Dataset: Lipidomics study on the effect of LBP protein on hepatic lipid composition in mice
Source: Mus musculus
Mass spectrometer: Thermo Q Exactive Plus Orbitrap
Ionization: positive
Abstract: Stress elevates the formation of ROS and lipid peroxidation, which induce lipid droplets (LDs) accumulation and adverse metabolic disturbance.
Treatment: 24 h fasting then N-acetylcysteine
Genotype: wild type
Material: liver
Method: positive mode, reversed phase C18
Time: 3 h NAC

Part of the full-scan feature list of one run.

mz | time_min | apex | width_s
531.5466 | 9.18 | 8.2e6 | 5
1494.0504 | 9.18 | 7.7e6 | 4
513.5355 | 9.18 | 4.6e6 | 5
285.2204 | 9.18 | 2.5e6 | 5
267.2100 | 9.18 | 1.2e6 | 8
1580.1596 | 9.20 | 5.1e6 | 6
523.4499 | 9.20 | 3.0e6 | 17
1562.1123 | 9.20 | 2.8e6 | 5
590.4795 | 9.20 | 2.7e6 | 9
844.6186 | 9.20 | 2.6e6 | 6
1607.1762 | 9.20 | 1.9e6 | 6
1578.1461 | 9.20 | 1.3e6 | 7
1536.0958 | 9.22 | 1.7e6 | 7
637.5184 | 9.22 | 1.0e6 | 5
524.5029 | 9.23 | 1.2e7 | 5
1538.1121 | 9.23 | 9.5e6 | 5
1520.0647 | 9.23 | 7.6e6 | 5
506.4921 | 9.23 | 6.9e6 | 6
1508.0643 | 9.23 | 6.6e6 | 7
818.5641 | 9.23 | 2.9e6 | 10
1490.0531 | 9.23 | 2.6e6 | 8
1553.1350 | 9.23 | 1.8e6 | 6
788.5964 | 9.23 | 1.6e6 | 5
1534.0885 | 9.23 | 1.4e6 | 10
898.7833 | 9.23 | 1.1e6 | 10
454.2918 | 9.23 | 9.8e5 | 5
283.2049 | 9.25 | 1.5e7 | 8
601.5192 | 9.25 | 1.4e7 | 6
1527.1175 | 9.25 | 5.2e6 | 7
1516.0690 | 9.25 | 2.2e6 | 4
1515.1166 | 9.25 | 2.1e6 | 6
843.6566 | 9.25 | 2.1e6 | 6
1576.1274 | 9.25 | 2.1e6 | 8
747.6002 | 9.25 | 1.7e6 | 4
757.5550 | 9.25 | 1.6e6 | 12
285.2416 | 9.25 | 1.0e6 | 6
1565.1320 | 9.27 | 1.3e6 | 9
872.7675 | 9.27 | 1.3e6 | 7
652.5515 | 9.27 | 1.2e6 | 10
542.4642 | 9.27 | 8.2e5 | 13
339.2885 | 9.27 | 7.5e5 | 7
680.5242 | 9.29 | 9.3e6 | 5
718.5732 | 9.29 | 7.1e6 | 11
682.5398 | 9.29 | 6.2e6 | 5
807.6348 | 9.29 | 5.6e6 | 4
804.5515 | 9.29 | 4.8e6 | 9
385.2727 | 9.29 | 2.3e6 | 4
689.5135 | 9.29 | 2.1e6 | 5
361.2727 | 9.29 | 1.9e6 | 5
1548.0972 | 9.29 | 1.1e6 | 7
1531.0583 | 9.29 | 9.7e5 | 10
711.4946 | 9.30 | 4.5e6 | 5
727.4694 | 9.30 | 1.5e6 | 5
830.5653 | 9.30 | 1.3e6 | 9
1481.8906 | 9.30 | 1.3e6 | 4
790.5733 | 9.32 | 3.2e6 | 4
480.3076 | 9.32 | 1.6e6 | 10
626.5341 | 9.32 | 1.1e6 | 4
762.5866 | 9.32 | 1.0e6 | 6
750.5418 | 9.34 | 1.3e7 | 5
742.5705 | 9.34 | 9.3e6 | 5
536.5031 | 9.34 | 1.7e6 | 4
554.5132 | 9.34 | 1.6e6 | 7
874.7833 | 9.34 | 1.2e6 | 13
876.7974 | 9.34 | 1.1e6 | 12
651.5357 | 9.34 | 9.8e5 | 5
788.5436 | 9.35 | 7.6e6 | 28
886.6300 | 9.35 | 6.7e6 | 5
814.5548 | 9.35 | 6.2e6 | 13
658.5320 | 9.35 | 6.1e6 | 7
660.5562 | 9.35 | 5.9e6 | 4
337.2729 | 9.35 | 5.3e6 | 7
838.5559 | 9.35 | 4.5e6 | 16
653.4534 | 9.35 | 4.4e6 | 4
661.4800 | 9.35 | 3.2e6 | 5
597.4875 | 9.35 | 3.0e6 | 5
684.5554 | 9.35 | 2.0e6 | 5
311.2571 | 9.35 | 1.6e6 | 8
570.5441 | 9.35 | 1.1e6 | 5
383.3298 | 9.35 | 8.5e5 | 16
816.5885 | 9.37 | 4.8e6 | 3
335.2572 | 9.37 | 4.6e6 | 5
932.6204 | 9.37 | 4.5e6 | 5
655.5670 | 9.37 | 2.3e6 | 5
541.4605 | 9.37 | 2.1e6 | 13
1538.1132 | 9.39 | 4.8e6 | 5
1544.1602 | 9.39 | 3.6e6 | 5
1532.0632 | 9.39 | 3.3e6 | 7
625.5189 | 9.39 | 3.1e6 | 9
1535.0915 | 9.39 | 1.2e6 | 7
735.5721 | 9.41 | 1.2e7 | 5
629.5503 | 9.41 | 1.0e7 | 6
799.6028 | 9.41 | 9.8e6 | 12
547.3979 | 9.41 | 5.5e6 | 5
889.5777 | 9.41 | 4.5e6 | 6
1628.1929 | 9.41 | 4.0e6 | 4
650.5348 | 9.41 | 1.8e6 | 13
202.6470 | 9.41 | 1.4e6 | 18
777.5588 | 9.41 | 1.2e6 | 5
202.6519 | 9.41 | 8.8e5 | 14
954.6039 | 9.43 | 1.1e7 | 5
1600.1289 | 9.43 | 1.0e7 | 5
1576.1287 | 9.43 | 7.0e6 | 5
1592.1583 | 9.43 | 3.6e6 | 8
1616.1564 | 9.43 | 1.6e6 | 7
208.9034 | 9.45 | 1.0e7 | 8
1644.1907 | 9.45 | 8.0e6 | 4
834.1657 | 9.45 | 4.1e6 | 5
836.5111 | 9.45 | 2.5e6 | 4
1618.1745 | 9.46 | 3.9e6 | 8
835.0543 | 9.46 | 3.1e6 | 5
1627.1496 | 9.48 | 3.9e6 | 4
704.5211 | 9.48 | 2.9e6 | 6
615.4982 | 9.50 | 9.7e6 | 6
1448.0462 | 9.50 | 4.0e6 | 5
1626.1471 | 9.50 | 2.4e6 | 7
746.5091 | 9.50 | 2.1e6 | 5
856.5804 | 9.52 | 1.4e7 | 11
820.6201 | 9.52 | 8.0e6 | 6
1588.1279 | 9.52 | 4.9e6 | 5
1585.1383 | 9.52 | 3.1e6 | 5
583.5081 | 9.52 | 2.1e6 | 6
671.5439 | 9.52 | 2.0e6 | 4
703.4697 | 9.54 | 8.0e6 | 5
570.5441 | 9.54 | 5.0e6 | 6
613.5187 | 9.54 | 3.2e6 | 4
647.5036 | 9.54 | 3.1e6 | 7
644.5259 | 9.54 | 1.9e6 | 8
1474.0617 | 9.54 | 1.8e6 | 7
872.5541 | 9.54 | 1.5e6 | 10
523.4501 | 9.55 | 9.3e6 | 6
541.4608 | 9.55 | 7.7e6 | 6
385.2728 | 9.55 | 6.6e6 | 6
730.5383 | 9.55 | 6.1e6 | 7
863.6308 | 9.55 | 2.6e6 | 12
267.2101 | 9.55 | 1.7e6 | 10
766.5703 | 9.55 | 1.4e6 | 6
874.7825 | 9.55 | 1.4e6 | 8
780.5530 | 9.57 | 1.2e7 | 6
1488.0967 | 9.57 | 3.8e6 | 4
792.5874 | 9.57 | 2.5e6 | 7
311.2363 | 9.57 | 2.1e6 | 4
663.4525 | 9.57 | 1.9e6 | 23
1568.1600 | 9.58 | 1.3e7 | 5
1484.1022 | 9.58 | 6.6e6 | 5
1459.0881 | 9.58 | 3.4e6 | 6
772.5228 | 9.58 | 3.0e6 | 5
1544.1575 | 9.60 | 8.7e6 | 5
1465.1679 | 9.60 | 6.5e6 | 5
1526.1130 | 9.60 | 3.6e6 | 5
1500.0877 | 9.60 | 2.0e6 | 6
1476.0983 | 9.60 | 1.4e6 | 6
202.6521 | 9.60 | 1.1e6 | 4
301.2312 | 9.62 | 2.8e6 | 11
753.5857 | 9.62 | 1.8e6 | 5
606.5096 | 9.64 | 6.1e6 | 11
776.5562 | 9.64 | 5.1e6 | 7
882.6067 | 9.64 | 3.2e6 | 5
1511.1222 | 9.64 | 1.4e6 | 8
822.5987 | 9.66 | 9.6e6 | 5
820.5836 | 9.66 | 8.5e6 | 5
658.5403 | 9.66 | 8.1e6 | 5
1594.1751 | 9.66 | 4.9e6 | 8
620.5246 | 9.66 | 3.0e6 | 3
1518.1409 | 9.66 | 2.6e6 | 6
840.5729 | 9.66 | 2.2e6 | 10
757.6201 | 9.66 | 1.9e6 | 21
490.4250 | 9.68 | 3.6e6 | 4
614.1812 | 9.68 | 2.0e6 | 4
473.3982 | 9.68 | 1.4e6 | 4
708.5553 | 9.69 | 8.3e6 | 4
760.2025 | 9.69 | 3.8e6 | 6
1542.1423 | 9.69 | 3.6e6 | 9
1502.1087 | 9.69 | 2.6e6 | 8
727.5453 | 9.69 | 2.4e6 | 5
760.9444 | 9.69 | 2.3e6 | 6
700.5273 | 9.73 | 9.7e6 | 5
1552.1292 | 9.75 | 1.3e7 | 9
202.9032 | 9.79 | 1.1e7 | 9
930.6034 | 9.79 | 7.5e6 | 5
651.5340 | 9.82 | 1.2e7 | 8
818.5668 | 9.82 | 1.0e7 | 6
783.6375 | 9.82 | 7.1e6 | 6
1646.2060 | 9.82 | 5.4e6 | 6
893.6727 | 9.82 | 2.7e6 | 6
1628.1579 | 9.82 | 2.7e6 | 4
810.1647 | 9.82 | 2.6e6 | 7
644.5236 | 9.86 | 4.8e6 | 5
605.5497 | 9.86 | 4.0e6 | 5
709.5579 | 9.86 | 3.4e6 | 6
756.5529 | 9.86 | 2.5e6 | 6
743.5413 | 9.86 | 2.3e6 | 7
814.5334 | 9.88 | 3.2e6 | 8
772.5832 | 9.88 | 2.2e6 | 13
771.6071 | 9.88 | 9.2e5 | 5
663.4948 | 9.90 | 1.5e7 | 4
832.5808 | 9.90 | 1.5e7 | 5
764.5214 | 9.90 | 5.1e6 | 9
738.5427 | 9.90 | 4.1e6 | 6
361.2728 | 9.90 | 3.5e6 | 5
